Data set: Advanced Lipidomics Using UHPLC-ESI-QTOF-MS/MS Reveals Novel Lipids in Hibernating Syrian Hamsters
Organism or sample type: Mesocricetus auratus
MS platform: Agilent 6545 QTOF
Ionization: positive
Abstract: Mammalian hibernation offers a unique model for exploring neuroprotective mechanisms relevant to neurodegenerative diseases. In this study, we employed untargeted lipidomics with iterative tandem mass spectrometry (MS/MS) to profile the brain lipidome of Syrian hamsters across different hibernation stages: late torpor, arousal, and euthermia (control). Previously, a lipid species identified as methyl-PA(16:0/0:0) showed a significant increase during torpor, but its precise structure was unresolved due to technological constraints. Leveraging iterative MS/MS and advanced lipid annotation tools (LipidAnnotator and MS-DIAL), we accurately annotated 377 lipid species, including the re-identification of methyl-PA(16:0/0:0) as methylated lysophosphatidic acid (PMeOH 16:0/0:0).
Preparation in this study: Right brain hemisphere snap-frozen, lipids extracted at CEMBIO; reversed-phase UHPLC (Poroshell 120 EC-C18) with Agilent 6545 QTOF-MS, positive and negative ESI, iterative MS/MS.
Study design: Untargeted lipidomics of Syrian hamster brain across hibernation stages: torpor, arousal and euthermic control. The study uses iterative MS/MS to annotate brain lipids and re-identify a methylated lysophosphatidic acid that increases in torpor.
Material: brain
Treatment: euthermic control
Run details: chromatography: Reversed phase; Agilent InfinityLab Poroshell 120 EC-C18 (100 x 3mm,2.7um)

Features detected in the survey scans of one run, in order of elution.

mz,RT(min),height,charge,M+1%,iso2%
716.551,14.50,7.5e2,-,-,-
112.112,14.54,3.7e3,-,-,-
881.757,14.54,2.3e3,1,66,22
897.731,14.54,2.0e3,1,73,29
270.000,14.54,7.6e2,-,-,-
283.012,14.54,7.3e2,-,-,-
876.801,14.55,4.6e3,-,-,-
902.816,14.55,4.0e3,-,-,-
923.745,14.55,1.9e3,1,67,34
855.741,14.57,2.1e3,1,61,23
907.772,14.57,2.1e3,1,63,-
871.715,14.57,1.9e3,1,52,27
829.725,14.59,5.6e3,1,51,17
850.785,14.59,5.0e3,-,-,-
845.699,14.59,4.9e3,1,58,22
464.994,14.59,1.9e3,-,-,-
623.013,14.60,7.6e2,-,-,-
101.107,14.62,2.4e3,-,-,-
144.102,14.62,7.1e2,-,-,-
188.965,14.64,8.4e2,-,-,-
388.317,14.65,1.3e3,-,-,-
196.181,14.65,1.1e3,-,-,-
969.858,14.69,7.5e2,-,-,-
779.760,14.70,8.6e2,1,58,-
243.978,14.72,9.7e2,-,-,-
325.227,14.72,9.4e2,-,-,-
934.924,14.72,9.1e2,-,-,-
108.081,14.72,7.8e2,-,-,-
430.293,14.72,6.9e2,-,-,-
599.461,14.72,6.9e2,-,-,-
128.126,14.74,1.4e3,-,-,-
285.335,14.74,1.2e3,-,-,-
393.008,14.74,9.5e2,-,-,-
465.388,14.74,8.0e2,-,-,-
498.400,14.74,7.2e2,-,-,-
864.800,14.75,1.0e3,-,-,-
840.791,14.75,7.2e2,-,-,-
432.280,14.77,2.8e3,-,-,-
758.987,14.77,7.3e2,-,-,-
213.045,14.79,1.3e3,-,-,-
934.893,14.79,1.1e3,1,74,-
129.108,14.79,8.9e2,-,-,-
181.170,14.79,7.0e2,-,-,-
212.201,14.80,8.3e2,-,-,-
449.395,14.82,1.1e3,-,-,-
267.017,14.82,1.0e3,-,-,-
1009.876,14.82,7.1e2,1,87,-
120.984,14.84,7.9e2,-,-,-
905.828,14.87,2.4e3,1,72,-
931.843,14.87,1.4e3,1,67,-
838.784,14.89,3.3e3,1,55,-
859.714,14.89,1.5e3,1,57,30
843.740,14.89,1.5e3,1,65,-
329.019,14.89,7.5e2,-,-,-
128.126,14.92,1.3e3,-,-,-
323.163,14.92,8.2e2,-,-,-
226.990,14.94,1.2e3,-,-,-
276.144,14.97,2.2e3,-,-,-
456.286,14.97,1.3e3,-,-,-
107.967,15.00,1.0e3,-,-,-
185.169,15.00,8.9e2,-,-,-
338.255,15.00,8.4e2,-,-,-
992.965,15.02,8.7e2,1,59,-
948.941,15.04,9.9e2,1,83,-
138.091,15.05,7.2e2,-,-,-
531.407,15.07,9.2e2,-,-,-
124.112,15.10,4.9e3,-,-,-
391.351,15.10,1.8e3,-,-,-
1023.891,15.10,1.0e3,-,-,-
415.273,15.10,8.9e2,-,-,-
607.018,15.14,1.0e3,-,-,-
138.128,15.15,6.5e3,-,-,-
327.002,15.15,1.2e3,-,-,-
904.832,15.17,1.4e3,-,-,-
1024.895,15.17,8.3e2,-,-,-
925.765,15.17,7.4e2,1,87,-
945.858,15.19,4.8e3,1,64,26
198.185,15.19,4.2e3,-,-,-
312.362,15.19,1.1e3,-,-,-
909.787,15.19,9.8e2,-,-,-
919.843,15.20,6.0e3,1,62,30
284.993,15.20,2.3e3,-,-,-
883.771,15.20,1.0e3,1,67,-
899.746,15.20,9.0e2,1,83,-
240.153,15.20,7.6e2,-,-,-
673.026,15.20,7.6e2,-,-,-
857.756,15.22,2.8e3,1,70,23
433.284,15.22,8.3e2,-,-,-
852.801,15.24,6.1e3,1,56,17
873.730,15.24,3.4e3,1,47,20
878.816,15.24,2.3e3,-,-,-
181.170,15.24,7.3e2,-,-,-
165.138,15.24,7.3e2,-,-,-
226.992,15.27,1.3e3,-,-,-
374.327,15.30,6.9e2,-,-,-
112.095,15.32,1.9e3,-,-,-
866.982,15.34,7.7e2,-,-,-
228.196,15.34,7.2e2,-,-,-
138.091,15.35,7.9e2,-,-,-
484.384,15.35,6.9e2,-,-,-
311.006,15.37,1.0e3,-,-,-
962.954,15.39,7.5e2,-,-,-
558.438,15.39,7.2e2,-,-,-
480.989,15.40,1.3e3,-,-,-
226.989,15.40,1.3e3,-,-,-
519.003,15.40,9.0e2,-,-,-
339.001,15.42,1.4e3,-,-,-
447.347,15.42,1.0e3,-,-,-
813.010,15.42,7.4e2,-,-,-
419.275,15.44,9.3e2,-,-,-
578.987,15.45,1.2e3,-,-,-
126.128,15.47,2.8e3,-,-,-
367.033,15.49,8.2e2,-,-,-
272.259,15.50,9.4e2,-,-,-
1037.906,15.50,8.2e2,1,75,-
318.279,15.50,8.1e2,-,-,-
790.586,15.50,7.0e2,-,-,-
117.147,15.52,7.8e2,-,-,-
169.170,15.54,1.6e3,-,-,-
543.342,15.54,1.2e3,-,-,-
934.867,15.54,8.6e2,-,-,-
444.309,15.54,8.2e2,-,-,-
116.107,15.57,7.1e2,-,-,-
866.813,15.59,1.2e3,1,60,-
933.859,15.59,8.7e2,-,-,-
365.105,15.59,7.8e2,-,-,-
284.331,15.60,4.0e3,-,-,-
907.844,15.60,3.0e3,1,61,23
241.040,15.62,2.9e3,-,-,-
108.081,15.65,7.2e2,-,-,-
333.335,15.67,1.6e3,-,-,-
227.001,15.67,1.1e3,-,-,-
386.381,15.70,7.5e2,-,-,-
416.373,15.70,6.9e2,-,-,-
370.991,15.72,9.5e2,-,-,-
251.185,15.72,7.6e2,-,-,-
105.029,15.74,4.5e3,-,-,-
976.973,15.74,9.1e2,1,69,-
158.154,15.75,9.1e2,-,-,-
686.982,15.77,1.1e3,-,-,-
226.988,15.79,1.2e3,-,-,-
154.141,15.79,8.9e2,-,-,-
300.202,15.80,1.9e3,-,-,-
765.577,15.80,8.2e2,-,-,-
388.254,15.82,3.4e3,-,-,-
361.365,15.82,7.4e2,-,-,-
476.306,15.85,2.2e3,-,-,-
140.143,15.85,1.3e3,-,-,-
296.295,15.85,8.2e2,-,-,-
185.014,15.87,2.5e3,-,-,-
171.156,15.87,2.2e3,-,-,-
562.992,15.90,1.9e3,-,-,-
190.126,15.92,1.0e3,-,-,-
153.139,15.94,4.9e3,-,-,-
594.982,15.94,7.5e2,-,-,-
172.115,15.95,1.3e3,-,-,-
973.891,15.95,9.2e2,-,-,-
742.992,15.95,6.9e2,-,-,-
947.875,15.97,3.5e3,1,62,-
906.849,15.97,1.2e3,-,-,-
226.989,15.97,1.1e3,-,-,-
543.343,15.97,9.2e2,-,-,-
326.378,15.99,4.1e3,-,-,-
199.187,15.99,1.0e3,-,-,-
333.300,15.99,7.2e2,-,-,-
481.025,15.99,7.0e2,-,-,-
880.832,16.00,6.6e3,1,68,20
885.787,16.00,3.7e3,1,50,-
901.762,16.02,2.9e3,1,69,26
119.089,16.02,7.0e2,-,-,-
118.123,16.09,1.2e3,-,-,-
270.967,16.14,7.7e2,-,-,-
152.144,16.15,1.9e3,-,-,-
465.387,16.15,8.0e2,-,-,-
360.362,16.24,1.7e3,-,-,-
389.397,16.25,9.3e2,-,-,-
935.875,16.29,2.0e3,1,68,34
295.012,16.32,2.5e3,-,-,-
421.361,16.32,1.3e3,-,-,-
159.000,16.34,1.6e3,-,-,-
427.388,16.34,8.3e2,-,-,-
116.144,16.35,6.4e3,-,-,-
586.462,16.35,7.0e2,-,-,-
660.990,16.39,1.2e3,-,-,-
629.502,16.39,7.2e2,-,-,-
421.004,16.40,2.0e3,-,-,-
961.890,16.40,9.4e2,1,63,-
399.356,16.42,9.1e2,-,-,-
505.386,16.44,4.0e3,-,-,-
543.343,16.44,1.0e3,-,-,-
120.984,16.44,7.4e2,-,-,-
337.179,16.47,7.0e2,-,-,-
894.846,16.49,1.0e3,-,-,-
226.990,16.50,1.1e3,-,-,-
305.303,16.52,3.3e3,-,-,-
323.007,16.54,1.9e3,-,-,-
436.999,16.54,1.5e3,-,-,-
371.163,16.57,1.7e3,-,-,-
327.202,16.59,1.6e3,-,-,-
509.020,16.59,9.9e2,-,-,-
